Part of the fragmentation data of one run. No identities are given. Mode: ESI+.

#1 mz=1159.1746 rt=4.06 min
strong (>30%): 520.308 538.319 556.328 574.338 596.322
medium (5-30%): 502.302 521.311 539.317 557.333 558.329 575.343 578.310 591.366 597.326 598.320 1147.685 1148.682 1149.688

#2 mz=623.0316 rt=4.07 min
strong (>30%): 477.988 540.005 558.018 623.032
medium (5-30%): 287.944 289.941 331.951 351.958 373.965 393.968 413.975 415.971 455.984 457.984 475.992 541.006
weak (<5%): 291.938 478.979

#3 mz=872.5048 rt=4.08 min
strong (>30%): 520.307 556.323 596.322 597.328
medium (5-30%): 253.193 502.298 503.306 521.310 522.308 538.316 539.321 557.324 560.297 574.336 578.315 579.317 598.326
weak (<5%): 575.337

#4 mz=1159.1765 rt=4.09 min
strong (>30%): 520.308 556.328 574.340 596.323
medium (5-30%): 502.292 521.309 538.318 539.331 557.331 558.334 575.344 576.344 578.314 591.364 597.325 598.323 1147.680 1148.690

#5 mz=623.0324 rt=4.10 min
strong (>30%): 477.988 540.006 558.016 623.032
medium (5-30%): 287.951 289.943 290.926 331.952 351.960 353.953 393.969 413.974 415.972 455.987 457.986 475.993 541.012
weak (<5%): 539.879

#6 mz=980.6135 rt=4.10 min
strong (>30%): 502.298 520.308 521.312
medium (5-30%): 236.056 253.196 503.302 522.302 538.319 539.321 556.328 557.335 574.339
weak (<5%): 126.021 264.088 321.252 377.284 504.302 575.332

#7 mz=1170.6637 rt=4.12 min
strong (>30%): 520.310 556.329 557.333 596.325 597.324
medium (5-30%): 502.297 503.300 521.311 522.304 538.314 539.323 558.331 560.304 574.336 575.340 576.340 578.315 598.327

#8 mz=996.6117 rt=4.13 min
strong (>30%): 502.298 520.307 521.310
medium (5-30%): 253.194 503.300 522.308 538.318 539.322 556.330 557.335 574.339
weak (<5%): 236.057 264.089 321.257 377.281 504.296 558.332 575.344

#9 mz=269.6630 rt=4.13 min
strong (>30%): 126.021 227.179
medium (5-30%): 108.010 143.083 145.100 159.116 171.115 185.131 187.147 197.133 199.147 201.160 211.149 213.165 239.180 241.192 253.195 254.201

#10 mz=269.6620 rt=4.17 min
strong (>30%): 126.021
medium (5-30%): 108.010 131.084 145.099 147.117 159.112 161.132 171.115 185.134 197.133 199.146 213.164 215.174 227.173 239.178 241.195 253.193 254.202

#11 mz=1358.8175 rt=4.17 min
strong (>30%): 556.329 574.342 575.342 1147.679
medium (5-30%): 502.294 520.308 521.308 522.310 538.318 539.326 557.334 558.329 576.345 1148.682 1149.685
weak (<5%): 577.351 596.318 1150.674

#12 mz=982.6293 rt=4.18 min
strong (>30%): 502.297 520.307 521.311 538.318 556.329
medium (5-30%): 253.193 503.300 522.309 539.321 557.332 574.339
weak (<5%): 236.058 264.088 377.283 504.299 540.319 558.330 575.343

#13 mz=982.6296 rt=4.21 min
strong (>30%): 502.297 520.308 521.311 556.329
medium (5-30%): 253.194 503.300 522.310 538.319 539.321 557.332 574.339
weak (<5%): 236.058 264.089 321.257 377.283 504.300 558.331 575.341

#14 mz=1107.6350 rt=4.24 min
strong (>30%): 520.308 521.311 538.319 556.330 574.340
medium (5-30%): 500.284 502.298 503.300 516.274 518.291 519.298 522.311 536.302 537.306 539.320 554.315 557.334 575.344

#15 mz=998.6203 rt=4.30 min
strong (>30%): 502.295 520.308 521.309 538.318 556.330
medium (5-30%): 253.193 500.284 503.298 518.290 522.306 536.302 539.324 557.333 574.339 575.346 576.344
weak (<5%): 264.090 540.322

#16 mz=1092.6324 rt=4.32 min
strong (>30%): 500.281 518.292 519.293 520.306 536.302 537.307 538.312 556.328 574.340
medium (5-30%): 501.287 502.293 521.311 539.323 554.312 555.313 557.332 572.321 575.343

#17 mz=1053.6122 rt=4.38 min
strong (>30%): 522.323 540.333
medium (5-30%): 411.288 464.281 504.313 523.325 536.303 537.305 541.339 554.313 555.318 558.345
weak (<5%): 429.299 465.285 505.316 520.308 538.313 556.318

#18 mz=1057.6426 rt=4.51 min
strong (>30%): 522.324 558.345
medium (5-30%): 504.316 505.319 523.329 524.329 540.332 541.334 559.352
weak (<5%): 236.055 464.280 506.321 525.326 542.338 560.338

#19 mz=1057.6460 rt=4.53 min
strong (>30%): 522.324 523.326 558.346
medium (5-30%): 464.288 504.313 505.315 524.325 540.334 541.339 559.350
weak (<5%): 236.054 379.299 522.202 525.317 542.335 560.349

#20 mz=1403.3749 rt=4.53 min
strong (>30%): 558.346 559.350
medium (5-30%): 522.322 523.322 540.337 560.342 574.343 580.332 581.323 1115.683 1116.692 1137.673
weak (<5%): 541.339 556.332 575.354 1117.674 1117.694 1138.681

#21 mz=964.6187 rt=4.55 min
strong (>30%): 522.324 523.326
medium (5-30%): 389.266 504.315 505.314 524.325 540.334 541.338 558.345 559.348
weak (<5%): 126.020 236.060 264.086 323.272 379.298 390.268 506.315 542.337

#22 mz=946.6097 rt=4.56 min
strong (>30%): 389.268
medium (5-30%): 353.247 354.252 371.257 390.271 522.329
weak (<5%): 335.238 372.256 389.156 391.273 504.318 523.323

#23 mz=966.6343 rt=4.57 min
strong (>30%): 522.324 523.327
medium (5-30%): 504.313 505.317 524.324 540.333 541.339 558.346 559.349
weak (<5%): 126.019 236.056 255.208 264.088 323.272 379.294 389.268 397.311 506.317

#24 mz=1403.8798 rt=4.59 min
strong (>30%): 558.345 559.351
medium (5-30%): 522.325 523.327 540.335 560.346 574.342 580.327 581.331 1115.691 1116.696 1137.679
weak (<5%): 541.344 556.331 559.265 575.372 1117.691 1138.680

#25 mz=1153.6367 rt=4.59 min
strong (>30%): 580.328
medium (5-30%): 522.317 558.339 559.344 562.313 580.228 581.331 582.332 596.315 597.320 1081.599 1082.610 1083.601 1137.658 1153.646
weak (<5%): 540.345 544.313 594.276

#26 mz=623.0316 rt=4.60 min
strong (>30%): 477.990 540.006 558.017 623.032
medium (5-30%): 289.943 331.954 351.962 393.970 413.976 415.974 455.989 457.982 475.994 478.986 541.010
weak (<5%): 125.991 329.959 353.956

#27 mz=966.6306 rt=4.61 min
strong (>30%): 522.324 523.327
medium (5-30%): 236.058 504.315 505.316 524.323 540.333 541.339 558.344 559.355
weak (<5%): 126.020 264.087 323.275 379.302 389.269 397.315 506.313 525.327

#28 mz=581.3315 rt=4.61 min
strong (>30%): 148.002 526.296 544.305 545.307
medium (5-30%): 173.983 204.028 527.290 546.304 562.317 563.317
weak (<5%): 126.021 149.004 150.000 411.318 419.286 525.315 528.295 562.253

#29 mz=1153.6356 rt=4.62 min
strong (>30%): 580.330 596.310
medium (5-30%): 522.319 540.335 558.347 559.345 562.319 578.286 578.336 581.335 582.304 582.334 597.320 1081.599 1082.596 1083.584 1099.610 1153.627

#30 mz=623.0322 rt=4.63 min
strong (>30%): 477.990 540.007 623.032
medium (5-30%): 287.946 289.943 329.959 331.954 351.960 393.970 413.975 415.970 455.988 457.982 475.994 541.006 558.017
weak (<5%): 290.929 478.988

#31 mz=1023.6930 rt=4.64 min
strong (>30%): 522.323 523.327 558.344
medium (5-30%): 504.314 505.318 524.323 540.334 541.337 559.348
weak (<5%): 126.020 236.058 412.320 430.332 506.314 525.325 542.335 560.346

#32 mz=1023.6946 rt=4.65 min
strong (>30%): 522.323 523.327
medium (5-30%): 504.314 505.318 524.325 540.333 541.340 558.345 559.349
weak (<5%): 236.058 264.089 379.299 412.318 525.327 560.344

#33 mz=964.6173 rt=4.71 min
strong (>30%): 522.324
medium (5-30%): 236.058 504.312 505.316 523.328 524.328 540.328 541.340 558.341 559.343
weak (<5%): 126.020 264.089 323.278 379.298 397.311 506.309 522.196

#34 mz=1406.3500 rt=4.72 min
strong (>30%): 558.344 559.347
medium (5-30%): 522.325 523.328 540.334 541.340 560.352 580.327 581.334 1115.698 1116.696 1137.680 1138.674
weak (<5%): 556.326 574.342 582.328 1117.687 1139.675

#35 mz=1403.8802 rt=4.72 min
strong (>30%): 558.347 559.349
medium (5-30%): 522.321 523.326 540.336 560.347 580.329 581.330 1115.693 1116.690 1117.698 1137.669
weak (<5%): 541.340 542.339 574.338 582.323 1131.678 1138.670

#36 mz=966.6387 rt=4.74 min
strong (>30%): 522.323 523.328
medium (5-30%): 236.056 504.313 505.320 524.325 540.334 541.338 558.343 559.348
weak (<5%): 126.020 264.089 323.271 379.296 506.312 560.344

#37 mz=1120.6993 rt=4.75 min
strong (>30%): 522.324 523.326 524.325 558.344 559.348
medium (5-30%): 504.313 505.316 506.316 525.329 540.335 541.336 542.336 560.346
weak (<5%): 236.059 543.339 561.348

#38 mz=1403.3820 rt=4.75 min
strong (>30%): 558.347
medium (5-30%): 522.323 523.327 540.337 541.340 559.346 560.353 580.328 581.333 1115.692 1116.698 1137.672
weak (<5%): 524.323 556.329 574.332 1117.689 1131.675 1138.675

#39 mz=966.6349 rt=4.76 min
strong (>30%): 504.314 522.323 523.327
medium (5-30%): 236.059 505.314 524.325 540.333 541.335 558.345 559.343
weak (<5%): 126.022 264.091 323.272 379.298 397.307 506.310 525.324 542.336

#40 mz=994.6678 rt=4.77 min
strong (>30%): 522.323 523.326
medium (5-30%): 504.313 505.314 524.324 540.334 541.335 558.344 559.349
weak (<5%): 126.019 236.059 264.092 323.277 379.292 397.310 506.317 525.329 560.354

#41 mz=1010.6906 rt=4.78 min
strong (>30%): 522.327 523.330 558.347
medium (5-30%): 504.309 505.319 524.330 540.333 541.338 559.336
weak (<5%): 126.021 236.056 264.089 379.294 506.319 521.315 525.322 542.329 560.359

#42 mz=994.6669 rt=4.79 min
strong (>30%): 522.323 523.324
medium (5-30%): 236.059 504.313 505.318 524.328 540.336 541.335 558.343 559.347
weak (<5%): 126.020 264.090 323.274 379.298 506.316 525.320 542.332 560.351

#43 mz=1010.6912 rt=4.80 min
strong (>30%): 522.322 523.327 558.346
medium (5-30%): 236.063 504.311 505.310 520.308 524.324 540.336 541.341 559.346
weak (<5%): 379.303 380.308 397.312 538.326 556.312 559.284 580.319

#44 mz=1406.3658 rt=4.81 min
strong (>30%): 558.346 559.350
medium (5-30%): 522.325 523.328 540.339 541.339 560.344 574.341 575.376 580.326 581.330 582.331 1115.691 1116.685 1137.679 1138.677
weak (<5%): 1117.684 1117.715

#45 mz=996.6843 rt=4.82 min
strong (>30%): 522.322 523.326
medium (5-30%): 504.309 505.321 524.327 540.335 541.340 558.343 559.350
weak (<5%): 126.016 236.059 264.090 323.272 379.300 505.269 506.320 525.328 560.346

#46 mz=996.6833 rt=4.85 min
strong (>30%): 522.324 523.329
medium (5-30%): 504.313 505.317 524.326 540.335 541.344 558.344 559.349
weak (<5%): 126.019 236.059 264.087 323.273 379.294 506.316 560.358

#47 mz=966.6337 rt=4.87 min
strong (>30%): 522.323 523.326
medium (5-30%): 504.312 505.316 524.326 540.333 541.338 558.344 559.349
weak (<5%): 126.021 236.058 264.089 379.297 506.318

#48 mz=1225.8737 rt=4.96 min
strong (>30%): 355.261 373.272
medium (5-30%): 356.264 374.275 391.283 799.574 817.583 818.587
weak (<5%): 375.276 392.285 409.294 781.561 800.575 819.591

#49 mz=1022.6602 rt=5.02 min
strong (>30%): 502.297 520.307 521.312 538.318
medium (5-30%): 236.057 503.301 504.302 522.317 539.321 540.325 556.329
weak (<5%): 264.089 321.256 377.282 505.307 523.316 557.333 558.341

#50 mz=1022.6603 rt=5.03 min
strong (>30%): 502.297 520.307 521.311 538.319
medium (5-30%): 236.057 503.301 504.304 522.314 539.320 540.323 556.329
weak (<5%): 264.089 321.258 377.282 523.322 557.333 558.343

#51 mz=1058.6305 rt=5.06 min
strong (>30%): 502.297 520.308 521.310 538.318
medium (5-30%): 503.302 504.302 522.318 539.322 540.328 556.328 557.331 558.337
weak (<5%): 236.057 264.091 321.254 377.281 523.320 541.335

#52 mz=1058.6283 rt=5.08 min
strong (>30%): 502.298 520.307 521.311 538.318
medium (5-30%): 236.058 503.301 504.303 522.320 539.324 540.327 556.329 557.333 558.342
weak (<5%): 264.089 321.256 377.278 505.301 523.320

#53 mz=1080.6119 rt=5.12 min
strong (>30%): 520.305 578.312 579.318
medium (5-30%): 502.299 503.297 504.301 521.317 522.317 538.320 539.323 540.330 542.293 556.332 557.333 558.344 560.305 561.302 580.320

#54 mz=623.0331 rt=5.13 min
strong (>30%): 477.989 540.006 558.018 623.032
medium (5-30%): 289.943 331.954 351.959 393.969 413.979 415.974 455.985 457.983 475.994 541.010
weak (<5%): 287.947 291.939 478.987 559.267

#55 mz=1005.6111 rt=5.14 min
strong (>30%): 351.304 369.315 387.324 467.280 468.285 502.299 520.307 521.313 522.323 538.321
medium (5-30%): 370.316 388.330 449.270 503.305 504.303 523.330 539.321 540.338

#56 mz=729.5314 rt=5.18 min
strong (>30%): 255.208 329.244 330.247 347.248
medium (5-30%): 161.133 184.073 233.145 255.149 256.213 273.222 283.247 311.231 312.237 331.257 348.261 356.294 357.288 427.315

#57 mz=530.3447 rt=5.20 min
strong (>30%): 530.345
medium (5-30%): 135.116 271.204 351.304 502.306 512.337
weak (<5%): 149.135 154.046 159.112 161.134 175.150 213.162 225.168 253.192 255.209 273.217 399.287 513.340

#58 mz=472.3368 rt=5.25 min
strong (>30%): 472.339
medium (5-30%): 469.300
weak (<5%): 105.072 107.084 119.084 121.101 131.081 133.100 143.083 148.091 173.133 175.149 183.114 199.145 256.212 399.288 415.223 470.296

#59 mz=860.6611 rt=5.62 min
strong (>30%): 365.282 367.297 369.277 383.292 385.307 387.288 441.295 443.311
medium (5-30%): 349.288 366.286 368.301 370.280 384.295 386.312 388.290 442.298 444.312 461.317

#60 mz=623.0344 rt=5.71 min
strong (>30%): 477.990 540.005 623.032
medium (5-30%): 274.931 287.946 289.944 291.939 331.955 351.959 393.969 413.974 415.975 455.984 457.984 475.990 478.989 541.010 558.019

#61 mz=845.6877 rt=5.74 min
strong (>30%): 367.297 368.300 369.312 385.307 386.312
medium (5-30%): 113.096 187.147 349.286 350.290 351.302 352.303 370.315 387.324 388.325 403.322
weak (<5%): 239.179 241.192 424.277

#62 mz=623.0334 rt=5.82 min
strong (>30%): 477.989 540.004 623.032
medium (5-30%): 184.074 289.942 329.951 331.952 351.961 353.958 393.968 395.970 413.980 415.967 455.989 457.966 475.996 541.013 558.018

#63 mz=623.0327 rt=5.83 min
strong (>30%): 477.988 540.005 623.033
medium (5-30%): 125.992 274.930 289.943 331.946 351.963 353.957 393.970 395.961 413.976 415.971 455.986 457.978 475.995 541.010 558.017

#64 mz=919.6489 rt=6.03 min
strong (>30%): 480.341 482.358
medium (5-30%): 104.106 184.073 438.297 445.268 481.347 483.363 484.364 504.344
weak (<5%): 484.303 502.336 505.343

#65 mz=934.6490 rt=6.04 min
strong (>30%): 445.267 502.324 504.340
medium (5-30%): 104.105 443.250 446.272 482.357 503.331 505.342
weak (<5%): 438.301 444.257 445.166 447.269 464.301 480.336 481.311 502.205 506.349

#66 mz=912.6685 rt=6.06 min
strong (>30%): 480.341 482.358
medium (5-30%): 104.107 184.073 455.317 481.345 482.258 483.366 504.338
weak (<5%): 240.099 445.262 453.308 455.285 456.311 481.244 484.367 504.299 505.339

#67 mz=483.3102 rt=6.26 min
strong (>30%): 184.072 483.307
medium (5-30%): 104.104 125.000
weak (<5%): 105.110 149.135 161.133 181.026 183.123 185.074 215.178 308.289 339.287 340.292 341.292 443.251 480.357 481.271

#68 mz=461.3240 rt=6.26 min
strong (>30%): 161.132 215.178 292.298 309.256 310.310
medium (5-30%): 143.081 145.102 149.130 185.129 199.148 201.161 241.188 243.207 295.244 337.255 355.223 355.255 356.269

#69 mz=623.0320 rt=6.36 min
strong (>30%): 540.008 623.032
medium (5-30%): 289.944 331.955 351.960 393.968 413.973 415.972 455.991 475.993 477.986 478.997 539.905 541.013 558.017
weak (<5%): 125.993 329.956 352.952

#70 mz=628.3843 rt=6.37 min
strong (>30%): 122.058 140.072 188.089 220.035 276.060 544.336 545.339
medium (5-30%): 152.071 170.087 189.095 202.027 206.101 221.040 269.223 277.054 312.328 546.318 574.350

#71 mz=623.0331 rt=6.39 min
strong (>30%): 477.990 540.008 558.019 623.031
medium (5-30%): 269.939 289.945 331.953 351.962 353.957 393.971 395.976 413.977 415.971 455.990 457.980 475.993 541.006 559.041

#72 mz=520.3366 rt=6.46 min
strong (>30%): 195.001
medium (5-30%): 133.096 162.021 176.990 184.073 196.001 199.146 238.041 253.136 433.317 445.272 518.368
weak (<5%): 158.984 194.956 252.140 369.296 429.297 518.299

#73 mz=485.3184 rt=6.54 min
strong (>30%): 176.993 445.265 485.321
medium (5-30%): 104.105 184.072 365.294 446.272
weak (<5%): 120.970 125.003 136.926 140.067 163.108 176.952 192.944 195.007 217.161 228.983 427.245

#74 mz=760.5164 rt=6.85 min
strong (>30%): 148.004
medium (5-30%): 126.025 149.990 161.129 184.073 204.089 226.952 337.260 355.260 376.272 377.263 395.261 462.268 480.260 502.254 503.261 504.243 520.264

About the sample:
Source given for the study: animalia
Mass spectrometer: maXis
Preparation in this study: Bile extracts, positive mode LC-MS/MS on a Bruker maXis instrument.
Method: positive mode LC-MS/MS, maXis
Material: bile
Title: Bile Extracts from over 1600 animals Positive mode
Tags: Bile Acids, Animals, Bile Salts
MassIVE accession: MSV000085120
